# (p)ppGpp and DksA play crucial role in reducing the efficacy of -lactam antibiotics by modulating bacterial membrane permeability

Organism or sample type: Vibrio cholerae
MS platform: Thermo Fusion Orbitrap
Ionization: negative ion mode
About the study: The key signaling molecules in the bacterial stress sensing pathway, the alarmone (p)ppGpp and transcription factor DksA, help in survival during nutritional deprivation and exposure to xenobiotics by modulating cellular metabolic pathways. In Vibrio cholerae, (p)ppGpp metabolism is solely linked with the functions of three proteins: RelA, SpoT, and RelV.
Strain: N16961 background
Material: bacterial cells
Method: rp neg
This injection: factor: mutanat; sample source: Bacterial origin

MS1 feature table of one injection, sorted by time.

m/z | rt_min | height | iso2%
336.8947 | 11.99 | 9.3e3 | -
358.8610 | 11.99 | 9.2e3 | -
554.8695 | 11.99 | 9.0e3 | -
352.9123 | 11.99 | 8.9e3 | -
246.9366 | 11.99 | 8.2e3 | -
388.8366 | 11.99 | 7.9e3 | -
267.8482 | 11.99 | 7.6e3 | -
373.9143 | 11.99 | 7.6e3 | -
284.9248 | 11.99 | 7.4e3 | -
332.8765 | 11.99 | 7.0e3 | -
586.8205 | 11.99 | 6.6e3 | -
322.9170 | 11.99 | 6.4e3 | -
473.8528 | 11.99 | 6.2e3 | -
390.8744 | 11.99 | 5.8e3 | -
798.4418 | 11.99 | 5.7e3 | -
339.8777 | 11.99 | 5.6e3 | -
199.8490 | 12.02 | 1.9e4 | -
243.9563 | 12.02 | 1.8e4 | -
202.9184 | 12.02 | 1.7e4 | -
182.8609 | 12.02 | 1.7e4 | -
370.8868 | 12.02 | 1.6e4 | -
592.8377 | 12.02 | 1.5e4 | -
249.9050 | 12.02 | 1.4e4 | -
456.8626 | 12.02 | 1.4e4 | -
110.9428 | 12.02 | 1.3e4 | -
167.9316 | 12.02 | 1.2e4 | -
544.2168 | 12.02 | 1.2e4 | -
492.8991 | 12.02 | 1.1e4 | -
201.8482 | 12.02 | 1.1e4 | -
183.9145 | 12.02 | 1.0e4 | -
276.9240 | 12.02 | 9.6e3 | -
260.9164 | 12.02 | 8.8e3 | -
464.8557 | 12.02 | 8.6e3 | -
532.8429 | 12.02 | 6.7e3 | -
319.8896 | 12.02 | 6.5e3 | -
248.0802 | 12.02 | 6.5e3 | -
218.9345 | 12.02 | 5.7e3 | -
292.8706 | 12.02 | 5.4e3 | -
514.8213 | 12.02 | 5.2e3 | -
328.8644 | 12.02 | 5.0e3 | -
446.8336 | 12.02 | 4.9e3 | -
436.8773 | 12.05 | 2.3e4 | -
334.8978 | 12.05 | 1.6e4 | -
571.2447 | 12.05 | 1.4e4 | -
338.8940 | 12.05 | 1.3e4 | -
593.8541 | 12.05 | 1.2e4 | -
614.2735 | 12.05 | 1.1e4 | -
324.8689 | 12.05 | 1.1e4 | -
412.8991 | 12.05 | 1.1e4 | -
404.8821 | 12.05 | 1.0e4 | -
114.9896 | 12.05 | 1.0e4 | -
406.8812 | 12.05 | 9.8e3 | -
712.8387 | 12.05 | 9.3e3 | -
326.8658 | 12.05 | 8.6e3 | -
394.8533 | 12.05 | 8.5e3 | -
560.8865 | 12.05 | 8.3e3 | -
515.8379 | 12.05 | 7.9e3 | -
387.8770 | 12.05 | 7.8e3 | -
654.8082 | 12.05 | 7.7e3 | -
521.8549 | 12.05 | 7.3e3 | -
609.8274 | 12.05 | 6.6e3 | -
316.8753 | 12.05 | 6.2e3 | -
546.2325 | 12.05 | 5.6e3 | -
426.8485 | 12.05 | 5.5e3 | -
317.8925 | 12.08 | 1.9e4 | -
402.8852 | 12.08 | 1.7e4 | -
155.0097 | 12.08 | 1.3e4 | -
268.9072 | 12.08 | 1.1e4 | -
634.8230 | 12.08 | 1.0e4 | -
438.8742 | 12.08 | 7.2e3 | -
216.9220 | 12.08 | 6.1e3 | -
114.9385 | 12.08 | 5.7e3 | -
677.8157 | 12.08 | 4.9e3 | -
156.9296 | 12.11 | 2.2e4 | -
385.8801 | 12.11 | 1.8e4 | -
644.8516 | 12.11 | 1.7e4 | -
185.9112 | 12.11 | 1.4e4 | -
311.9438 | 12.11 | 1.1e4 | -
170.9442 | 12.11 | 1.0e4 | -
228.9636 | 12.11 | 9.9e3 | -
112.9397 | 12.11 | 9.6e3 | -
572.8521 | 12.11 | 8.9e3 | -
480.8863 | 12.11 | 8.0e3 | -
396.8520 | 12.11 | 7.7e3 | -
661.8417 | 12.11 | 6.9e3 | -
294.9536 | 12.14 | 3.1e4 | -
463.8962 | 12.14 | 2.5e4 | -
462.8798 | 12.14 | 1.9e4 | -
545.2290 | 12.14 | 1.8e4 | -
266.9103 | 12.14 | 1.7e4 | -
240.9289 | 12.14 | 1.2e4 | -
479.8699 | 12.14 | 1.1e4 | -
384.8633 | 12.14 | 1.1e4 | -
547.8574 | 12.14 | 1.1e4 | -
392.8565 | 12.14 | 1.1e4 | -
379.9221 | 12.14 | 9.8e3 | -
296.9511 | 12.14 | 6.4e3 | -
561.2238 | 12.14 | 4.8e3 | -
145.9234 | 12.14 | 4.5e3 | -
172.9413 | 12.14 | 4.3e3 | -
104.9537 | 12.17 | 3.4e4 | -
157.0117 | 12.17 | 2.1e4 | -
531.8836 | 12.17 | 1.8e4 | -
598.8548 | 12.17 | 1.3e4 | -
198.9316 | 12.17 | 9.1e3 | -
249.9640 | 12.17 | 8.2e3 | -
257.9191 | 12.17 | 7.1e3 | -
728.8127 | 12.17 | 5.5e3 | -
548.8738 | 12.17 | 5.4e3 | -
667.8587 | 12.17 | 5.1e3 | -
683.8325 | 12.17 | 4.8e3 | -
231.8958 | 12.17 | 4.6e3 | -
422.9450 | 12.17 | 4.4e3 | -
546.8410 | 12.17 | 4.0e3 | -
362.9410 | 12.20 | 2.8e4 | -
174.0020 | 12.20 | 2.0e4 | -
530.8673 | 12.20 | 1.9e4 | -
162.9398 | 12.20 | 1.5e4 | -
453.8675 | 12.20 | 9.7e3 | -
589.8424 | 12.20 | 7.8e3 | -
91.2346 | 12.20 | 5.9e3 | -
187.9344 | 12.20 | 5.2e3 | -
494.8358 | 12.20 | 4.4e3 | -
428.8726 | 12.20 | 4.2e3 | -
131.9843 | 12.20 | 4.0e3 | -
394.8919 | 12.23 | 2.9e4 | -
666.8422 | 12.23 | 8.9e3 | -
401.8533 | 12.23 | 6.3e3 | -
582.8810 | 12.26 | 2.4e4 | -
332.9221 | 12.26 | 1.9e4 | -
504.8647 | 12.26 | 1.5e4 | -
485.8872 | 12.26 | 9.6e3 | -
396.8911 | 12.26 | 9.5e3 | -
322.8933 | 12.26 | 9.2e3 | -
660.8254 | 12.26 | 9.2e3 | -
452.8510 | 12.26 | 7.7e3 | -
298.8876 | 12.26 | 7.6e3 | -
254.9058 | 12.26 | 7.3e3 | -
588.8258 | 12.26 | 6.3e3 | -
402.8702 | 12.26 | 5.5e3 | -
718.8557 | 12.26 | 4.9e3 | -
537.8288 | 12.26 | 4.5e3 | -
475.8583 | 12.26 | 3.7e3 | -
255.9220 | 12.29 | 1.4e4 | -
411.8823 | 12.29 | 1.3e4 | -
379.9312 | 12.29 | 1.2e4 | -
455.8643 | 12.29 | 6.4e3 | -
578.8692 | 12.29 | 6.1e3 | -
103.0035 | 12.29 | 5.9e3 | -
447.9186 | 12.29 | 5.6e3 | -
354.9096 | 12.29 | 4.4e3 | -
314.9243 | 12.29 | 3.6e3 | -
146.9385 | 12.32 | 2.9e4 | -
401.9257 | 12.32 | 2.3e4 | -
323.9094 | 12.32 | 1.7e4 | -
374.9067 | 12.32 | 1.7e4 | -
442.8941 | 12.32 | 1.2e4 | -
430.9286 | 12.32 | 8.7e3 | -
228.9029 | 12.32 | 7.6e3 | -
376.9037 | 12.32 | 7.5e3 | -
281.9248 | 12.32 | 6.2e3 | -
114.0194 | 12.32 | 5.9e3 | -
145.9496 | 12.32 | 5.9e3 | -
527.8717 | 12.32 | 5.9e3 | -
498.9161 | 12.32 | 5.3e3 | -
131.9799 | 12.32 | 4.8e3 | -
496.8601 | 12.32 | 4.0e3 | -
143.1076 | 12.32 | 3.9e3 | -
135.0309 | 12.32 | 3.8e3 | -
306.9193 | 12.35 | 3.1e4 | -
452.9230 | 12.35 | 3.1e4 | -
91.0140 | 12.35 | 1.4e4 | -
349.9122 | 12.35 | 1.2e4 | -
114.9896 | 12.35 | 1.1e4 | -
588.8981 | 12.35 | 1.0e4 | -
325.9065 | 12.35 | 7.7e3 | -
640.8399 | 12.35 | 7.2e3 | -
292.9869 | 12.35 | 6.9e3 | -
734.8302 | 12.35 | 5.2e3 | -
621.8621 | 12.35 | 4.9e3 | -
146.9436 | 12.35 | 4.2e3 | -
182.8966 | 12.35 | 3.7e3 | -
628.8736 | 12.35 | 3.7e3 | -
264.9346 | 12.38 | 2.0e4 | -
308.9164 | 12.38 | 1.1e4 | -
510.8816 | 12.38 | 8.6e3 | -
244.9717 | 12.38 | 7.5e3 | -
526.8559 | 12.38 | 5.8e3 | -
515.8967 | 12.38 | 4.2e3 | -
113.0004 | 12.38 | 3.9e3 | -
611.8332 | 12.38 | 3.1e3 | -
145.9307 | 12.41 | 3.2e4 | -
400.9095 | 12.41 | 1.6e4 | -
296.8905 | 12.41 | 7.6e3 | -
615.8450 | 12.41 | 7.1e3 | -
239.9875 | 12.41 | 5.8e3 | -
554.8908 | 12.41 | 4.4e3 | -
468.8970 | 12.43 | 1.2e4 | -
650.8683 | 12.43 | 1.2e4 | -
599.8711 | 12.43 | 1.1e4 | -
553.8747 | 12.43 | 7.4e3 | -
390.8809 | 12.43 | 6.8e3 | -
172.9579 | 12.43 | 6.4e3 | -
444.8912 | 12.43 | 5.4e3 | -
364.8779 | 12.43 | 5.3e3 | -
393.8940 | 12.43 | 5.3e3 | -
604.8720 | 12.43 | 5.1e3 | -
123.0279 | 12.43 | 3.7e3 | -
154.9741 | 12.46 | 2.7e4 | -
469.9131 | 12.46 | 1.5e4 | -
204.9568 | 12.46 | 1.1e4 | -
417.8998 | 12.46 | 9.2e3 | -
330.9210 | 12.46 | 4.9e3 | -
502.8773 | 12.46 | 3.6e3 | -
520.9105 | 12.49 | 1.4e4 | -
177.9569 | 12.49 | 1.3e4 | -
280.9384 | 12.49 | 1.3e4 | -
536.8844 | 12.49 | 1.1e4 | -
537.9006 | 12.49 | 1.1e4 | -
181.9766 | 12.49 | 6.2e3 | -
408.8872 | 12.49 | 5.4e3 | -
126.9791 | 12.49 | 4.6e3 | -
173.1183 | 12.49 | 3.4e3 | -
254.9392 | 12.49 | 3.3e3 | -
434.8902 | 12.49 | 3.2e3 | -
185.1183 | 12.49 | 3.2e3 | -
391.8969 | 12.52 | 1.2e4 | -
184.9503 | 12.52 | 8.6e3 | -
91.2347 | 12.52 | 5.4e3 | -
91.0142 | 12.55 | 1.8e4 | -
418.9160 | 12.55 | 9.1e3 | -
201.9324 | 12.55 | 7.1e3 | -
486.9034 | 12.55 | 6.0e3 | -
146.9879 | 12.55 | 4.7e3 | -
110.9851 | 12.55 | 4.7e3 | -
146.9446 | 12.55 | 3.6e3 | -
165.9398 | 12.55 | 3.2e3 | -
159.9862 | 12.55 | 2.9e3 | -
92.0097 | 12.55 | 2.5e3 | -
149.0242 | 12.58 | 4.5e3 | -
298.9436 | 12.58 | 4.5e3 | -
230.9001 | 12.58 | 4.0e3 | -
166.9941 | 12.61 | 5.5e3 | -
114.9897 | 12.64 | 8.4e3 | -
202.9609 | 12.64 | 5.6e3 | -
136.9835 | 12.64 | 4.5e3 | -
330.8993 | 12.64 | 2.3e3 | -
605.8884 | 12.67 | 7.7e3 | -
459.8845 | 12.67 | 7.6e3 | -
340.8997 | 12.67 | 7.1e3 | -
584.1743 | 12.67 | 4.4e3 | -
367.9186 | 12.67 | 3.1e3 | -
271.9294 | 12.67 | 3.1e3 | -
136.8630 | 12.70 | 1.7e4 | -
90.9951 | 12.70 | 1.1e4 | -
91.0132 | 12.70 | 8.9e3 | -
179.0349 | 12.70 | 5.2e3 | -
315.9337 | 12.70 | 4.6e3 | -
221.9029 | 12.70 | 3.5e3 | -
148.0614 | 12.70 | 3.3e3 | -
248.8873 | 12.70 | 3.0e3 | -
150.9468 | 12.70 | 3.0e3 | -
220.1470 | 12.70 | 3.0e3 | -
90.9525 | 12.70 | 2.9e3 | -
96.9694 | 12.73 | 2.9e4 | -
596.6668 | 12.73 | 4.6e3 | -
250.1450 | 12.73 | 4.6e3 | -
476.8744 | 12.73 | 3.3e3 | -
91.0547 | 12.73 | 2.7e3 | -
270.9710 | 12.76 | 1.3e4 | -
147.9700 | 12.76 | 5.5e3 | -
152.9253 | 12.76 | 4.6e3 | -
151.0399 | 12.76 | 3.4e3 | -
91.2349 | 12.79 | 6.8e3 | -
382.9403 | 12.79 | 6.0e3 | -
193.9520 | 12.79 | 3.7e3 | -
172.9413 | 12.79 | 3.5e3 | -
232.9445 | 12.79 | 3.3e3 | -
656.8858 | 12.82 | 2.6e3 | -
242.9760 | 12.85 | 8.2e3 | -
136.8621 | 12.85 | 6.7e3 | -
320.9534 | 12.85 | 5.7e3 | -
561.5404 | 12.85 | 4.9e3 | -
135.0311 | 12.85 | 4.7e3 | -
88.9879 | 12.85 | 3.6e3 | -
159.9862 | 12.85 | 3.4e3 | -
142.9750 | 12.85 | 2.4e3 | -
198.9364 | 12.88 | 4.6e3 | -
354.9455 | 12.91 | 4.2e3 | -
141.0192 | 12.91 | 4.0e3 | -
245.9505 | 12.91 | 3.1e3 | -
192.9934 | 12.94 | 2.7e4 | -
238.9371 | 12.94 | 5.5e3 | -
554.8910 | 12.94 | 4.0e3 | -
124.0402 | 12.94 | 2.9e3 | -
91.0138 | 12.97 | 1.7e4 | -
409.0064 | 12.97 | 6.0e3 | -
101.9336 | 12.97 | 3.9e3 | -
318.9297 | 12.97 | 3.3e3 | -
127.0762 | 12.97 | 3.0e3 | -
146.9881 | 12.97 | 2.9e3 | -
201.8893 | 13.00 | 5.9e3 | -
438.5846 | 13.00 | 4.7e3 | -
146.0457 | 13.00 | 4.2e3 | -
204.9934 | 13.00 | 3.8e3 | -
460.8560 | 13.00 | 3.2e3 | -
606.6550 | 13.00 | 3.1e3 | -
174.8287 | 13.03 | 5.4e3 | -
164.9984 | 13.03 | 5.0e3 | -
173.1182 | 13.03 | 4.5e3 | -
74.0245 | 13.03 | 3.4e3 | -
292.9585 | 13.03 | 3.3e3 | -
418.8893 | 13.03 | 2.9e3 | -
90.9933 | 13.06 | 1.5e4 | -
90.9953 | 13.06 | 6.9e3 | -
219.9516 | 13.06 | 5.6e3 | -
155.0349 | 13.06 | 4.8e3 | -
146.9441 | 13.06 | 2.6e3 | -
259.0227 | 13.06 | 2.6e3 | -
667.8583 | 13.06 | 2.6e3 | -
169.0869 | 13.08 | 3.3e3 | -
181.9471 | 13.11 | 4.2e3 | -
482.8996 | 13.11 | 4.2e3 | -
132.0301 | 13.14 | 4.5e3 | -
378.8968 | 13.14 | 3.7e3 | -
110.9851 | 13.17 | 4.0e3 | -
314.9529 | 13.17 | 2.9e3 | -
617.2224 | 13.17 | 2.7e3 | -
203.8863 | 13.20 | 3.4e3 | -
133.0141 | 13.20 | 3.3e3 | -
499.8898 | 13.20 | 3.2e3 | -
137.8989 | 13.20 | 2.8e3 | -
232.9350 | 13.20 | 2.7e3 | -
387.8763 | 13.20 | 2.5e3 | -
435.8573 | 13.23 | 4.4e3 | -
232.8587 | 13.23 | 4.1e3 | -
232.9445 | 13.23 | 3.2e3 | -
392.9302 | 13.23 | 2.9e3 | -
112.9990 | 13.26 | 1.5e4 | -
314.9140 | 13.26 | 5.2e3 | -
277.0119 | 13.26 | 4.0e3 | -
125.0355 | 13.26 | 2.6e3 | -
197.8898 | 13.30 | 3.1e4 | -
326.9035 | 13.30 | 2.8e4 | -
216.8771 | 13.30 | 2.4e4 | -
170.8707 | 13.30 | 2.4e4 | -
102.9486 | 13.30 | 2.3e4 | -
241.8991 | 13.30 | 1.9e4 | -
172.8678 | 13.30 | 1.8e4 | -
191.8551 | 13.30 | 1.7e4 | -
141.8679 | 13.30 | 1.7e4 | -
188.9331 | 13.30 | 1.6e4 | -
136.9096 | 13.30 | 1.6e4 | -
320.8865 | 13.30 | 1.5e4 | -
224.9088 | 13.30 | 1.5e4 | -
185.8657 | 13.30 | 1.4e4 | -
126.8809 | 13.30 | 1.4e4 | -
163.9287 | 13.30 | 1.3e4 | -
307.8562 | 13.30 | 1.3e4 | -
182.8966 | 13.30 | 1.3e4 | -
153.8999 | 13.30 | 1.0e4 | -
199.8869 | 13.30 | 1.0e4 | -
143.8650 | 13.30 | 8.2e3 | -
160.8436 | 13.30 | 7.1e3 | -
280.9397 | 13.30 | 4.6e3 | -
244.9856 | 13.30 | 4.3e3 | -
238.9571 | 13.30 | 4.1e3 | -
142.9750 | 13.30 | 4.1e3 | -
388.8744 | 13.30 | 4.0e3 | -
424.8181 | 13.30 | 2.2e3 | -
90.9926 | 13.33 | 1.3e4 | -
186.9339 | 13.33 | 4.1e3 | -
475.8376 | 13.33 | 4.0e3 | -
354.9454 | 13.33 | 3.9e3 | -
408.8870 | 13.33 | 3.1e3 | -
158.0458 | 13.33 | 3.0e3 | -
91.0147 | 13.36 | 7.8e3 | -
91.2349 | 13.36 | 6.6e3 | -
187.9344 | 13.36 | 2.9e3 | -
134.0471 | 13.38 | 3.1e4 | -
217.8502 | 13.38 | 4.9e3 | -
262.9119 | 13.38 | 3.9e3 | -
221.9030 | 13.38 | 3.7e3 | -
547.8572 | 13.38 | 2.8e3 | -
196.9439 | 13.41 | 1.5e4 | -
438.5843 | 13.41 | 4.6e3 | -
327.8593 | 13.41 | 3.8e3 | -
440.8894 | 13.44 | 3.8e3 | -
357.8733 | 13.44 | 3.6e3 | -
259.0227 | 13.44 | 3.3e3 | -
222.9848 | 13.44 | 3.2e3 | -
361.8724 | 13.44 | 2.9e3 | -
90.9952 | 13.47 | 1.1e4 | -
115.0147 | 13.47 | 4.5e3 | -
111.0086 | 13.47 | 4.2e3 | -
147.9700 | 13.50 | 3.8e3 | -
94.9948 | 13.50 | 3.5e3 | -
208.9320 | 13.50 | 3.1e3 | -
296.8905 | 13.50 | 3.1e3 | -
112.0402 | 13.53 | 3.6e3 | -
